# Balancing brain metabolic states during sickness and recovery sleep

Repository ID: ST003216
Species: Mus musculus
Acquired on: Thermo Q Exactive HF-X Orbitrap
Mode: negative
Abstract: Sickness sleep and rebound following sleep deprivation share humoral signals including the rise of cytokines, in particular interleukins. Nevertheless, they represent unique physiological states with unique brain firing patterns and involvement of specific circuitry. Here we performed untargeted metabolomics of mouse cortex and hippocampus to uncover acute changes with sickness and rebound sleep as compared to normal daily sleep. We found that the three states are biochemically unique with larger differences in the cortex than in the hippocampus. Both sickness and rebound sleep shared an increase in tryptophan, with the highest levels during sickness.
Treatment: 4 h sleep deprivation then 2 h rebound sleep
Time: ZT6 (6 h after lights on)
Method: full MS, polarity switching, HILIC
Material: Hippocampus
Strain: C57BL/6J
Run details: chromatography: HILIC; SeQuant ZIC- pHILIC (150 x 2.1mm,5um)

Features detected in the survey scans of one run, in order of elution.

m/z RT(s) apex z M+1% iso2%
532.8138 956 5.9e5 - - -
771.4052 956 5.1e5 - - -
302.9028 956 4.9e5 - - -
732.0926 956 4.7e5 - - -
784.7356 956 4.5e5 - - -
633.2950 956 3.8e5 2 55 -
850.7073 956 3.5e5 - - -
236.9310 957 3.5e6 - - -
324.8847 957 2.7e6 - - -
665.7794 957 2.4e6 1 12 -
824.7266 957 2.3e6 1 9 -
298.9054 957 2.3e6 - - -
559.8144 957 2.1e6 1 9 -
430.8489 957 2.0e6 - - -
112.0515 957 1.8e6 - - -
124.0014 957 1.5e6 - - -
453.8500 957 1.3e6 - - -
89.0244 957 1.2e6 - - -
552.8102 957 1.0e6 - - -
484.8502 957 1.0e6 - - -
658.7755 957 1.0e6 - - -
754.0834 957 7.3e5 - - -
654.7884 957 6.9e5 - - -
678.7699 957 6.8e5 - - -
683.4402 957 6.7e5 - - -
580.3125 957 5.3e5 2 56 -
753.4040 957 4.7e5 - - -
84.9906 957 4.6e5 - - -
806.7262 957 4.4e5 - - -
648.1187 957 4.3e5 - - -
666.2808 957 3.6e5 2 78 -
897.7040 957 3.6e5 - - -
312.9141 958 3.5e6 1 3 -
718.7618 958 2.8e6 1 8 -
579.8108 958 2.4e6 1 12 -
202.9525 958 1.9e6 - - -
685.7756 958 1.8e6 1 17 -
738.7579 958 1.5e6 1 19 -
314.8998 958 1.3e6 - - -
356.9039 958 9.6e5 - - -
711.7572 958 8.1e5 - - -
246.9423 958 7.4e5 - - -
844.7226 958 6.3e5 - - -
295.4051 958 5.6e5 - - -
643.4490 958 4.6e5 - - -
696.7706 958 4.4e5 - - -
204.9705 958 4.1e5 - - -
150.9624 958 3.8e5 - - -
272.9217 959 4.5e6 1 4 -
364.8771 959 2.4e6 - - -
546.8247 959 2.0e6 - - -
632.7932 959 1.9e6 - - -
280.9208 959 1.2e6 - - -
401.3694 959 1.1e6 - - -
930.6911 959 9.6e5 - - -
526.8286 959 9.1e5 - - -
190.9549 959 7.8e5 - - -
378.8857 959 5.6e5 - - -
250.9396 959 5.4e5 - - -
642.7789 959 4.9e5 - - -
613.2984 959 4.6e5 - - -
100.0016 959 4.1e5 - - -
386.8592 959 4.0e5 - - -
719.2633 959 3.9e5 2 55 -
296.9189 959 3.4e5 - - -
78.9590 960 2.9e6 - - -
129.0920 960 2.4e6 - - -
348.3873 960 1.0e6 - - -
162.9561 960 9.3e5 - - -
368.3836 960 9.0e5 - - -
162.9426 960 8.1e5 - - -
665.4399 960 8.0e5 - - -
162.9641 960 7.8e5 - - -
228.9250 960 5.5e5 - - -
256.9267 960 5.4e5 - - -
228.9027 960 4.9e5 - - -
188.9341 960 4.2e5 - - -
404.8695 960 3.5e5 - - -
686.2773 960 3.4e5 2 90 -
204.9131 961 3.4e6 - - -
94.9903 961 2.5e6 - - -
228.9573 961 1.1e6 - - -
162.9568 961 9.6e5 - - -
287.8993 961 9.4e5 - - -
190.9435 961 6.8e5 - - -
234.9171 961 3.9e5 - - -
162.9652 961 3.9e5 - - -
122.9648 961 3.7e5 - - -
746.7449 961 3.5e5 - - -
620.7837 963 8.1e5 - - -
673.7663 963 6.8e5 - - -
587.7979 963 6.4e5 - - -
640.7802 963 6.0e5 - - -
693.7626 963 5.8e5 - - -
158.1266 963 5.3e5 - - -
124.9717 963 4.2e5 - - -
185.9713 963 3.8e5 - - -
779.7306 963 3.4e5 - - -
78.9590 964 2.8e6 - - -
182.9312 964 2.3e6 - - -
355.8726 964 1.9e6 - - -
454.8328 964 6.3e5 - - -
726.7486 964 5.8e5 - - -
487.8186 964 5.6e5 - - -
567.8015 964 5.3e5 - - -
100.9938 964 5.0e5 - - -
408.8547 965 2.2e6 - - -
456.8343 965 2.2e6 - - -
375.8689 965 1.6e6 - - -
522.8062 965 1.2e6 - - -
628.7708 965 1.1e6 - - -
401.8505 965 8.8e5 - - -
434.8364 965 8.2e5 - - -
381.8543 965 6.0e5 - - -
562.7986 965 5.7e5 - - -
734.7355 965 5.2e5 - - -
461.8369 965 4.7e5 - - -
95.9856 966 1.2e6 - - -
284.8982 966 9.4e5 - - -
363.8597 966 8.2e5 - - -
383.8557 966 5.9e5 - - -
446.8231 966 4.9e5 - - -
442.8232 966 4.3e5 - - -
500.8241 966 3.9e5 - - -
87.0451 967 3.2e6 - - -
432.8155 967 2.9e6 - - -
112.0515 967 2.0e6 - - -
274.8870 967 1.9e6 - - -
73.0294 967 1.9e6 - - -
96.9695 967 1.7e6 - - -
156.9518 967 1.5e6 - - -
472.8082 967 1.1e6 - - -
288.8956 967 9.3e5 - - -
538.7801 967 9.1e5 - - -
340.8585 967 7.8e5 - - -
380.8511 967 7.3e5 - - -
180.9321 967 5.3e5 - - -
644.7447 967 5.0e5 - - -
222.9237 967 4.9e5 - - -
266.9136 967 4.5e5 - - -
314.8795 967 4.4e5 - - -
157.1233 968 4.3e6 - - -
366.8438 968 3.1e6 - - -
448.7897 968 1.9e6 - - -
93.0012 968 9.2e5 - - -
488.7824 968 9.0e5 - - -
356.8328 968 5.6e5 - - -
296.8947 968 5.5e5 - - -
396.8250 968 4.6e5 - - -
368.8418 968 4.4e5 - - -
93.0345 969 4.0e6 - - -
118.9575 969 3.2e6 - - -
382.8178 969 2.4e6 - - -
200.9418 969 2.4e6 - - -
234.8944 969 2.1e6 - - -
464.7635 969 1.4e6 - - -
262.8777 969 1.1e6 - - -
161.9574 969 1.1e6 - - -
140.9395 969 9.7e5 - - -
304.8694 969 9.6e5 - - -
504.7564 969 5.4e5 - - -
252.9051 969 4.9e5 - - -
384.8160 969 4.8e5 - - -
466.7614 969 3.7e5 - - -
342.8253 970 4.3e6 1 5 16
398.7918 970 2.2e6 - - -
134.0471 970 1.4e6 - - -
290.8609 970 1.2e6 - - -
400.7898 970 5.9e5 - - -
412.7991 970 4.6e5 - - -
404.8258 970 4.4e5 - - -
520.7304 970 4.3e5 - - -
586.7023 970 4.2e5 - - -
334.8507 970 3.6e5 - - -
200.9033 972 1.7e6 - - -
194.9079 972 1.4e6 - - -
480.7377 972 1.3e6 - - -
156.9135 972 1.3e6 - - -
282.8876 972 6.6e5 - - -
372.8065 972 5.5e5 - - -
482.7355 972 4.2e5 - - -
536.7042 972 4.1e5 - - -
618.6505 972 3.7e5 - - -
358.7994 973 4.6e6 - - -
129.0920 973 2.5e6 - - -
414.7659 973 2.2e6 - - -
320.8434 973 2.0e6 - - -
360.7976 973 1.3e6 - - -
420.7999 973 6.7e5 - - -
458.7558 973 4.5e5 - - -
552.6784 973 4.5e5 - - -
322.8415 973 4.2e5 - - -
596.6683 973 4.1e5 - - -
94.9903 974 2.5e6 - - -
496.7117 974 1.9e6 - - -
74.9678 974 8.8e5 - - -
416.7639 974 7.3e5 - - -
498.7095 974 5.9e5 - - -
160.9533 974 4.6e5 - - -
160.9452 974 4.5e5 - - -
428.7731 974 3.8e5 - - -
177.9314 975 2.3e6 - - -
96.9695 975 1.5e6 - - -
119.0015 975 9.9e5 - - -
210.8818 975 8.4e5 - - -
183.9653 975 5.6e5 - - -
634.6244 975 4.5e5 - - -
296.8237 975 4.0e5 - - -
430.7397 976 3.5e6 1 5 45
216.9158 976 3.0e6 - - -
298.8614 976 2.7e6 1 4 19
436.7736 976 2.1e6 1 5 34
312.8689 976 1.5e6 - - -
141.9735 976 1.3e6 - - -
350.8247 976 1.1e6 - - -
172.9259 976 7.9e5 - - -
240.8574 976 7.3e5 - - -
568.6525 976 7.1e5 - - -
536.7302 976 5.9e5 - - -
360.8620 976 5.3e5 - - -
242.8950 976 4.9e5 - - -
450.7811 976 4.3e5 - - -
218.9139 976 4.2e5 - - -
378.7695 976 3.9e5 - - -
476.7277 976 3.8e5 - - -
570.6504 976 3.5e5 - - -
157.1233 977 4.4e6 - - -
101.0607 977 3.9e6 - - -
219.1754 977 3.2e6 - - -
78.9590 977 2.9e6 - - -
512.6855 977 2.7e6 1 6 48
254.8717 977 1.3e6 - - -
388.7807 977 1.2e6 - - -
398.8177 977 1.1e6 - - -
474.7296 977 9.8e5 - - -
614.6402 977 5.0e5 - - -
308.8330 977 4.2e5 - - -
210.8819 978 7.6e5 - - -
444.7471 978 5.8e5 - - -
95.9801 978 3.4e5 - - -
138.0196 979 3.4e6 - - -
306.8349 979 1.9e6 - - -
612.6424 979 7.0e5 - - -
650.5984 979 6.1e5 1 20 66
116.9569 979 4.7e5 - - -
252.8665 979 4.4e5 - - -
250.8684 980 3.3e6 - - -
112.0516 980 2.2e6 - - -
526.6929 982 5.6e5 - - -
488.7370 983 3.8e5 - - -
134.0471 984 1.3e6 - - -
564.6490 984 4.1e5 - - -
157.1233 985 4.2e6 - - -
390.7787 985 3.5e5 - - -
121.0294 986 4.1e6 - - -
171.1390 986 1.4e6 - - -
510.7189 986 3.4e5 - - -
143.1077 987 3.0e6 - - -
540.7003 987 3.8e5 1 24 34
78.9590 988 2.6e6 - - -
174.0408 988 1.5e6 - - -
134.0472 988 1.3e6 - - -
502.7444 988 8.6e5 - - -
102.0559 988 7.7e5 - - -
138.0196 990 3.5e6 - - -
464.7881 990 1.4e6 - - -
524.7263 990 3.6e5 - - -
700.6910 990 3.5e5 - - -
115.0764 991 4.4e6 - - -
426.8322 991 1.3e6 - - -
486.7704 991 5.5e5 - - -
640.7530 991 4.1e5 - - -
96.9695 992 1.7e6 - - -
84.0091 992 1.6e6 - - -
290.8609 992 9.0e5 - - -
196.9386 993 3.6e6 - - -
94.9903 993 2.5e6 - - -
448.8144 993 1.0e6 1 7 13
234.8944 994 1.0e6 - - -
602.7968 994 5.6e5 - - -
624.7788 994 5.1e5 - - -
96.9695 995 1.8e6 - - -
410.8583 995 1.3e6 - - -
176.9607 995 1.2e6 - - -
116.9284 995 7.1e5 - - -
214.9366 995 6.6e5 - - -
432.8403 995 5.5e5 - - -
274.8866 995 5.1e5 - - -
78.9590 996 3.1e6 - - -
87.0450 996 3.0e6 - - -
174.9749 996 7.7e5 - - -
143.1076 997 3.2e6 - - -
174.9519 997 8.3e5 - - -
388.8764 999 1.7e6 - - -
174.0408 999 1.5e6 - - -
191.0197 999 5.1e5 - - -
196.9385 1000 4.8e6 1 1 -
166.9936 1000 1.3e6 - - -
586.8226 1000 9.8e5 - - -
608.8048 1000 3.8e5 - - -
219.1753 1001 3.2e6 - - -
96.9695 1001 1.9e6 - - -
762.7876 1001 3.5e5 - - -
84.0090 1002 1.6e6 - - -
94.9902 1004 2.2e6 - - -
171.1390 1004 1.6e6 - - -
394.8842 1004 7.7e5 - - -
121.0293 1005 4.0e6 - - -
143.1076 1005 3.3e6 - - -
112.0515 1005 2.2e6 - - -
564.8406 1005 1.2e6 - - -
101.0607 1006 4.1e6 - - -
138.0195 1008 3.5e6 - - -
219.1752 1008 3.3e6 - - -
174.0407 1008 1.6e6 - - -
87.0451 1009 3.2e6 - - -
94.9904 1009 2.2e6 - - -
134.0471 1009 1.4e6 - - -
214.9365 1009 8.4e5 - - -
174.9367 1009 6.5e5 - - -
115.0763 1010 4.7e6 - - -
196.9385 1010 4.5e6 - - -
93.0345 1010 4.2e6 - - -
73.0294 1010 1.9e6 - - -
84.0090 1010 1.3e6 - - -
121.0294 1011 4.0e6 - - -
143.1076 1011 3.3e6 - - -
179.0559 1011 1.1e6 - - -
115.0399 1011 9.1e5 - - -
89.0243 1012 1.0e6 - - -
174.9741 1012 6.5e5 - - -
570.8485 1013 5.6e5 - - -
158.9502 1015 3.8e5 - - -
214.9365 1017 8.6e5 - - -
196.9385 1018 4.2e6 - - -
78.9590 1018 3.4e6 - - -
129.0920 1018 2.5e6 - - -
93.0012 1018 1.0e6 - - -
93.0345 1019 4.2e6 - - -
121.0294 1019 4.2e6 - - -
219.1753 1019 3.4e6 - - -
94.9902 1019 2.6e6 - - -
174.9519 1019 9.9e5 - - -
174.9750 1019 8.2e5 - - -
116.9284 1020 7.0e5 - - -
372.9024 1022 3.1e6 - - -
176.9606 1022 1.6e6 - - -
84.0090 1022 1.5e6 - - -
175.9598 1022 1.5e6 - - -
174.9620 1022 7.4e5 - - -
272.8875 1022 4.1e5 - - -
94.9903 1026 2.5e6 - - -
174.9601 1027 1.2e6 - - -
214.9366 1027 9.3e5 - - -
174.9378 1027 9.2e5 - - -
176.9358 1028 3.8e5 - - -
101.0607 1029 4.2e6 - - -
78.9590 1029 3.6e6 - - -
143.1076 1029 3.3e6 - - -
129.0920 1029 2.6e6 - - -
548.8666 1029 2.2e6 1 5 4
96.9695 1029 2.1e6 - - -
73.0294 1029 1.9e6 - - -
94.9903 1030 2.9e6 - - -
174.9753 1031 9.0e5 - - -
724.8327 1031 4.9e5 - - -
115.0763 1032 4.3e6 - - -
78.9590 1032 3.2e6 - - -
166.9936 1032 1.4e6 - - -
89.0244 1032 1.0e6 - - -
174.9521 1032 9.3e5 - - -
157.1232 1034 4.6e6 - - -
143.1076 1034 3.2e6 - - -
129.0920 1034 2.4e6 - - -
176.9607 1034 1.6e6 - - -
179.0559 1034 1.2e6 - - -
112.0515 1036 2.0e6 - - -
272.9240 1037 8.5e5 - - -
275.8818 1037 8.3e5 - - -
115.0763 1038 4.7e6 - - -
138.0195 1038 3.5e6 - - -
196.9385 1038 3.4e6 - - -
89.0243 1038 1.1e6 - - -
174.9610 1038 9.8e5 - - -
73.0294 1039 1.9e6 - - -
101.0607 1040 4.1e6 - - -
112.0515 1041 2.2e6 - - -
212.9125 1041 1.7e6 - - -
174.9363 1044 4.7e5 - - -
96.9695 1046 2.1e6 - - -
89.0244 1046 1.1e6 - - -
174.9523 1046 9.3e5 - - -
256.8713 1046 3.7e5 - - -
84.0091 1049 1.3e6 - - -
115.0763 1052 4.6e6 - - -
176.9607 1052 1.5e6 - - -
73.0294 1053 1.9e6 - - -
216.9252 1053 6.5e5 - - -
138.0195 1054 3.6e6 - - -
129.0920 1054 2.4e6 - - -
